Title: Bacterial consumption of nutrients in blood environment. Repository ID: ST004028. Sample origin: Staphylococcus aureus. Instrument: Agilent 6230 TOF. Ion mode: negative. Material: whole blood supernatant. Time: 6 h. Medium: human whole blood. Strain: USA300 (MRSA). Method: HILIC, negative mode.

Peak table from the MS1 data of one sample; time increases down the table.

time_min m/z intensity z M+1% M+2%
12.10 126.880 2.2e4 - - -
12.10 128.877 1.3e4 - - -
12.10 169.873 1.2e4 - - -
12.10 340.940 7.2e3 - - -
12.10 179.901 7.0e3 - - -
12.12 171.865 1.2e4 - - -
12.12 320.887 1.0e4 - - -
12.12 166.923 8.8e3 - - -
12.12 187.862 8.0e3 - - -
12.12 470.898 7.6e3 - - -
12.12 403.917 7.0e3 - - -
12.12 450.847 6.2e3 - - -
12.14 402.914 1.6e4 - - -
12.14 522.851 1.2e4 - - -
12.14 294.884 1.2e4 - - -
12.14 192.925 9.9e3 - - -
12.14 532.868 8.9e3 - - -
12.14 273.959 8.4e3 - - -
12.15 392.894 1.2e4 - - -
12.17 436.872 6.3e3 - - -
12.17 199.849 6.1e3 - - -
12.19 616.836 1.3e4 1 35 -
12.19 90.128 1.1e4 - - -
12.19 192.887 1.0e4 - - -
12.19 175.830 6.9e3 - - -
12.19 195.855 6.7e3 - - -
12.19 746.788 6.1e3 - - -
12.20 356.920 2.2e4 1 27 -
12.22 160.975 2.3e4 - - -
12.22 305.917 1.2e4 - - -
12.22 460.877 9.7e3 - - -
12.22 636.820 7.3e3 - - -
12.22 404.912 6.8e3 - - -
12.22 638.819 6.6e3 - - -
12.24 486.878 2.1e4 - - -
12.24 262.933 1.2e4 - - -
12.24 258.931 1.2e4 - - -
12.24 273.957 1.0e4 - - -
12.24 132.948 1.0e4 - - -
12.24 554.861 8.7e3 - - -
12.24 376.909 7.0e3 - - -
12.24 550.849 6.6e3 - - -
12.24 506.862 6.5e3 - - -
12.24 618.835 6.0e3 - - -
12.25 590.836 1.1e4 - - -
12.25 1037.980 8.8e3 - - -
12.27 216.949 7.1e3 - - -
12.29 176.826 3.5e4 - - -
12.29 278.909 1.1e4 - - -
12.29 528.862 6.6e3 - - -
12.30 144.920 1.7e4 - - -
12.30 700.800 8.1e3 - - -
12.30 648.798 8.1e3 - - -
12.30 658.817 6.4e3 - - -
12.30 549.849 6.3e3 - - -
12.32 476.859 1.2e4 - - -
12.32 215.014 1.1e4 - - -
12.32 1021.613 1.0e4 - - -
12.32 456.861 6.5e3 - - -
12.34 412.894 6.4e3 - - -
12.35 175.959 1.8e4 - - -
12.35 632.816 1.7e4 1 30 -
12.35 388.880 1.0e4 - - -
12.35 652.806 1.0e4 - - -
12.35 736.774 8.0e3 - - -
12.37 408.872 1.4e4 - - -
12.37 694.788 1.1e4 - - -
12.39 564.829 2.2e4 1 23 23
12.39 246.852 1.8e4 - - -
12.39 538.831 1.4e4 - - -
12.39 668.790 1.0e4 - - -
12.39 186.855 9.0e3 - - -
12.39 324.759 7.4e3 - - -
12.39 762.772 6.8e3 - - -
12.39 328.753 6.6e3 - - -
12.40 188.892 2.8e4 - - -
12.40 502.858 2.8e4 1 20 21
12.40 140.866 2.3e4 - - -
12.40 190.892 2.2e4 - - -
12.40 192.889 1.6e4 - - -
12.40 570.844 1.4e4 - - -
12.40 250.847 1.3e4 - - -
12.40 326.756 1.0e4 - - -
12.40 146.902 9.0e3 - - -
12.40 198.922 8.7e3 - - -
12.40 328.880 7.2e3 - - -
12.40 148.897 6.2e3 - - -
12.42 248.850 1.9e4 - - -
12.42 548.850 1.8e4 - - -
12.42 606.817 1.4e4 - - -
12.42 302.875 6.7e3 - - -
12.45 678.806 8.1e3 - - -
12.45 720.789 7.4e3 - - -
12.45 636.817 6.4e3 - - -
12.47 528.864 6.2e3 - - -
12.50 126.880 6.9e3 - - -
12.52 144.920 1.1e4 - - -
12.52 518.841 8.0e3 - - -
12.52 320.888 6.0e3 - - -
12.54 1021.622 1.1e4 - - -
12.54 542.846 6.5e3 - - -
12.57 358.918 6.9e3 - - -
12.59 674.801 9.4e3 - - -
12.59 1037.995 8.1e3 - - -
12.60 386.896 1.4e4 - - -
12.60 412.892 1.2e4 - - -
12.60 402.906 9.1e3 - - -
12.64 516.852 6.8e3 - - -
12.65 1022.646 7.9e3 - - -
12.65 554.854 7.7e3 - - -
12.67 1021.601 1.1e4 - - -
12.67 262.940 7.9e3 - - -
12.67 294.947 6.8e3 - - -
12.69 182.978 1.1e4 - - -
12.70 136.986 1.2e4 - - -
12.70 155.977 1.2e4 - - -
12.70 612.826 7.8e3 - - -
12.72 456.868 6.7e3 - - -
12.74 508.864 7.6e3 - - -
12.74 638.824 7.4e3 - - -
12.74 480.875 7.0e3 - - -
12.74 396.908 6.8e3 - - -
12.74 370.914 6.6e3 - - -
12.74 550.851 6.1e3 - - -
12.75 346.906 1.0e4 - - -
12.75 544.843 1.0e4 - - -
12.75 326.917 8.8e3 - - -
12.75 586.823 7.3e3 - - -
12.75 84.985 6.7e3 - - -
12.75 680.805 6.4e3 - - -
12.75 592.834 6.2e3 - - -
12.75 616.823 6.1e3 - - -
12.77 110.984 1.7e4 - - -
12.77 186.963 1.1e4 - - -
12.77 189.960 1.0e4 - - -
12.77 338.962 7.2e3 - - -
12.77 450.868 6.3e3 - - -
12.77 344.916 6.2e3 - - -
12.79 190.953 2.0e4 - - -
12.79 482.869 7.7e3 - - -
12.79 196.959 7.3e3 - - -
12.79 234.945 6.9e3 - - -
12.79 674.793 6.3e3 - - -
12.80 220.962 1.8e4 - - -
12.80 258.936 1.7e4 - - -
12.80 184.950 1.2e4 - - -
12.80 168.957 9.8e3 - - -
12.80 424.892 8.5e3 - - -
12.80 522.843 6.9e3 - - -
12.80 638.814 6.4e3 - - -
12.80 574.825 6.3e3 - - -
12.80 354.969 6.3e3 - - -
12.80 366.920 6.2e3 - - -
12.82 254.940 3.4e4 - - -
12.82 308.933 1.7e4 - - -
12.82 162.961 1.5e4 - - -
12.82 350.922 1.3e4 - - -
12.82 268.937 1.1e4 - - -
12.82 402.899 1.1e4 - - -
12.82 400.901 7.9e3 - - -
12.84 205.957 1.1e4 - - -
12.84 382.896 7.9e3 - - -
12.85 306.935 3.2e4 - - -
12.85 388.893 1.1e4 - - -
12.85 267.942 9.9e3 - - -
12.85 291.942 9.1e3 - - -
12.85 454.876 6.9e3 - - -
12.85 416.879 6.9e3 - - -
12.85 428.882 6.2e3 - - -
12.85 296.942 6.1e3 - - -
12.87 366.913 6.3e3 - - -
12.89 402.893 9.3e3 - - -
12.89 262.943 9.3e3 - - -
12.89 196.953 6.8e3 - - -
12.89 289.937 6.6e3 - - -
12.89 250.848 6.3e3 - - -
12.90 398.896 7.6e3 - - -
12.90 538.833 6.8e3 - - -
12.90 496.851 6.2e3 - - -
12.92 292.937 2.4e4 - - -
12.92 239.943 8.1e3 - - -
12.92 376.903 7.4e3 - - -
12.92 246.942 7.3e3 - - -
12.92 444.872 7.0e3 - - -
12.92 252.947 6.5e3 - - -
12.92 512.850 6.5e3 - - -
12.92 590.822 6.0e3 - - -
12.94 164.835 1.6e4 - - -
12.94 171.833 1.3e4 - - -
12.94 318.922 1.1e4 - - -
12.94 362.914 8.5e3 - - -
12.95 270.945 1.0e4 - - -
12.95 1022.588 8.3e3 - - -
12.95 248.849 7.9e3 - - -
12.95 360.913 7.7e3 - - -
12.97 486.865 1.0e4 - - -
12.97 275.947 7.5e3 - - -
12.99 250.945 2.9e4 - - -
12.99 334.919 2.0e4 - - -
12.99 324.927 1.7e4 - - -
